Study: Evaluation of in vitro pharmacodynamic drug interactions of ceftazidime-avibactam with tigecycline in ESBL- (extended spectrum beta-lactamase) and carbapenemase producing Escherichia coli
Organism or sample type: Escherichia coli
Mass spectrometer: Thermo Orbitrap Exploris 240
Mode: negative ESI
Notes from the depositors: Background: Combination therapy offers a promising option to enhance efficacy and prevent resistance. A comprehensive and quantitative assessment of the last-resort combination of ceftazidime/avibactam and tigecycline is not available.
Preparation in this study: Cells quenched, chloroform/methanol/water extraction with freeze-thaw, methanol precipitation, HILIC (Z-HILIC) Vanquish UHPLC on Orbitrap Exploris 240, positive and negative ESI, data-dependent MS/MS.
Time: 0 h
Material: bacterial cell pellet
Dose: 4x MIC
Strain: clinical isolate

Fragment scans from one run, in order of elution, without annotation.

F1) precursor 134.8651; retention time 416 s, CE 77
134.866, int 100
99.926, int 14

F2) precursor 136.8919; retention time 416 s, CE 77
136.892, int 100
99.926, int 18
97.933, int 3
81.921, int 3

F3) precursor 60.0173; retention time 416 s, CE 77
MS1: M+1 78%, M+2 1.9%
60.017, int 100

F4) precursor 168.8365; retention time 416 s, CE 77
168.836, int 100
93.459, int 3
77.414, int 3

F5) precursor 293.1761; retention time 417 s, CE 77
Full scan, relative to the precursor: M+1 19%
236.106, int 67
221.155, int 100
220.147, int 53
192.116, int 9
71.014, int 8

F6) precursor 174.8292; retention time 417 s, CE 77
174.829, int 100
161.769, int 5
110.173, int 7
96.429, int 5
65.361, int 6
65.263, int 6
48.859, int 5

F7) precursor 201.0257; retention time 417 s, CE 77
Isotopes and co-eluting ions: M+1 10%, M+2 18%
201.026, int 5
157.036, int 4
116.000, int 4
61.988, int 8
59.014, int 100

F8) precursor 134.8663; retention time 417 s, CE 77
134.866, int 100
99.926, int 20

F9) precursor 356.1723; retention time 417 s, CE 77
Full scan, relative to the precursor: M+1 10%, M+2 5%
327.621, int 100
319.447, int 84
282.021, int 79
152.820, int 74
120.040, int 79
112.184, int 77
57.568, int 82
57.179, int 77

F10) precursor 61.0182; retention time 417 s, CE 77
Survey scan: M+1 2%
61.018, int 100

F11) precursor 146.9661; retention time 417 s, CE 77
61.988, int 100
45.994, int 3

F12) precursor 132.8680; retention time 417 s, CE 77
132.868, int 100
87.064, int 1
40.018, int 1

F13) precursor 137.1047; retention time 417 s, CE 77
137.105, int 100
116.069, int 3
99.926, int 13
94.981, int 5
79.938, int 3
76.970, int 4
59.953, int 4

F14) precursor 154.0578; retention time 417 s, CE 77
112.355, int 4
104.669, int 6
73.038, int 5
48.000, int 100
45.088, int 4
44.545, int 6

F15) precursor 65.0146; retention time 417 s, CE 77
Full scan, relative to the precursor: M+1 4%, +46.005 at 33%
65.015, int 100
45.388, int 5

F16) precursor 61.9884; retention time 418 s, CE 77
61.988, int 100
45.994, int 7

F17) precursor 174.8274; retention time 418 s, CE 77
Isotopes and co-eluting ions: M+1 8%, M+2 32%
174.829, int 100
126.059, int 5
116.045, int 5
66.027, int 6

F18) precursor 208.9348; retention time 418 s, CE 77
174.812, int 97
168.177, int 98
102.950, int 100

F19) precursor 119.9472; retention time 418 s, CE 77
99.018, int 5
61.988, int 100
51.037, int 5

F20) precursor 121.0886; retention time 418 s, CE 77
121.124, int 1
121.112, int 1
121.089, int 100
121.067, int 1
121.030, int 1

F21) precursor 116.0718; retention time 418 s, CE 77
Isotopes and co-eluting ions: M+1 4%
116.072, int 100
116.026, int 1

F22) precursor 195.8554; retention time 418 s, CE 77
177.259, int 7
61.988, int 100
60.518, int 6
48.730, int 7

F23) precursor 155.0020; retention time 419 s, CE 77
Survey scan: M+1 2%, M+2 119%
128.962, int 94
60.661, int 100
51.356, int 96

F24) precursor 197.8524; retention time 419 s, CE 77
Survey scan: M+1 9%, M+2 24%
116.072, int 24
106.284, int 6
99.606, int 5
99.393, int 6
61.988, int 100
53.022, int 5
46.423, int 5

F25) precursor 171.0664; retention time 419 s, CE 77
171.067, int 28
127.077, int 100

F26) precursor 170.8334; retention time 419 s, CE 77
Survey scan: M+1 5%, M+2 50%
170.834, int 100
169.179, int 1
127.077, int 16

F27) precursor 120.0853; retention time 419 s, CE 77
120.085, int 100
61.988, int 75

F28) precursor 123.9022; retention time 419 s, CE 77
123.902, int 100
72.286, int 5
60.471, int 6
41.842, int 6

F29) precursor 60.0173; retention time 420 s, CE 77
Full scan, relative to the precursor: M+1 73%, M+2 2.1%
60.017, int 100

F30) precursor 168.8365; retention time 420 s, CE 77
168.836, int 100
146.406, int 3
109.433, int 3
103.188, int 3
84.805, int 3
68.357, int 2

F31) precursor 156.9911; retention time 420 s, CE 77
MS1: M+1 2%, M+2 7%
77.582, int 9
70.326, int 10
63.210, int 8
59.444, int 8
59.014, int 100
55.188, int 8

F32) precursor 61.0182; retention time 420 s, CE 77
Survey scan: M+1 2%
61.018, int 100

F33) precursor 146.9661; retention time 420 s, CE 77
61.988, int 100
45.994, int 4

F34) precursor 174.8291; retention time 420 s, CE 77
174.829, int 100
115.293, int 7
79.333, int 6
63.207, int 6
42.161, int 7

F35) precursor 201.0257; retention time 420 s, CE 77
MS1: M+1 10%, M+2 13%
201.026, int 5
157.037, int 5
82.037, int 3
59.014, int 100

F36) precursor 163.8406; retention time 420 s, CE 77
163.840, int 100
114.870, int 21
73.105, int 23
66.010, int 30

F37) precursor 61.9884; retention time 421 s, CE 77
61.988, int 100
45.994, int 7

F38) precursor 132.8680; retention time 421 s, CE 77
132.868, int 100
109.966, int 1
88.912, int 1
52.947, int 1

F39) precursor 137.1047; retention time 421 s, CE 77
137.105, int 100
99.926, int 9

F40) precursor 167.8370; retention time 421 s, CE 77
167.836, int 18
132.868, int 100
94.254, int 9
80.015, int 7
71.541, int 10
45.316, int 8

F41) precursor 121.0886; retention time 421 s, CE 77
121.089, int 100
121.066, int 1
121.031, int 1

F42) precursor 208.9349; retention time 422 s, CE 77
192.356, int 98
157.478, int 100
66.293, int 94

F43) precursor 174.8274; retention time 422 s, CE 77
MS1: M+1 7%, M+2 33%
174.829, int 100
156.945, int 7
99.042, int 6
91.948, int 7

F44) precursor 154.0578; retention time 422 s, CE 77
85.590, int 7
70.818, int 5
48.265, int 6
48.000, int 100
46.245, int 5
43.046, int 6
41.687, int 7

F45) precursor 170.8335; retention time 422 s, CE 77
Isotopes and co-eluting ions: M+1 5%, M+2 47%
170.834, int 100
127.077, int 13
116.020, int 1
48.909, int 1
47.907, int 1
41.002, int 1

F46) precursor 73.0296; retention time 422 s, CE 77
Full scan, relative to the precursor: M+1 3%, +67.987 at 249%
73.030, int 100
41.926, int 4

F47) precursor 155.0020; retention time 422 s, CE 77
119.612, int 78
89.075, int 88
69.383, int 70
52.354, int 100
52.291, int 84

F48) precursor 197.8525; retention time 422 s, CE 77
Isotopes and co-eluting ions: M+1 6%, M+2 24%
116.072, int 8
106.251, int 5
102.782, int 5
95.374, int 5
84.222, int 5
65.800, int 5
64.671, int 5
61.988, int 100
59.703, int 5
50.879, int 5
45.994, int 5
45.264, int 4

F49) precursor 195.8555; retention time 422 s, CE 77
101.028, int 5
61.989, int 100
59.659, int 6
58.680, int 6

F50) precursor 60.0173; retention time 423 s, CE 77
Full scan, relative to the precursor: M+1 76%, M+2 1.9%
60.017, int 100
59.014, int 1

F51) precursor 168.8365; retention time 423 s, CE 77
168.837, int 100
164.419, int 2
89.178, int 2
88.652, int 2
78.266, int 2
63.918, int 2
61.880, int 2
58.821, int 2
51.161, int 2

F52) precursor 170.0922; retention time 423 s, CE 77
170.092, int 82
153.066, int 100
128.160, int 32
72.009, int 61
57.988, int 30

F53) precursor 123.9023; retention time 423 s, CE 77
123.902, int 100
89.562, int 5
72.614, int 5

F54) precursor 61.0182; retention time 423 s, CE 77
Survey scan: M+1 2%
61.018, int 100

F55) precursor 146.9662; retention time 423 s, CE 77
61.988, int 100
45.994, int 5

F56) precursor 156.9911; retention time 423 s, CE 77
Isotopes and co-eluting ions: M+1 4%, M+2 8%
59.014, int 100
45.937, int 4
45.073, int 4

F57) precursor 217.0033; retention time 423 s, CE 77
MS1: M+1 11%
217.003, int 11
182.537, int 5
174.993, int 20
162.219, int 5
159.431, int 5
74.240, int 4
74.110, int 5
62.116, int 5
59.014, int 100

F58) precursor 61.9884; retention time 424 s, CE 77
61.988, int 100
45.994, int 7

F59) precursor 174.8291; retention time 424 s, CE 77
174.829, int 100
118.012, int 2
80.100, int 2
79.937, int 3

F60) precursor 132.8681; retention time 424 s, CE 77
132.868, int 100
78.063, int 1
61.835, int 1
61.395, int 1
60.450, int 1
57.203, int 1
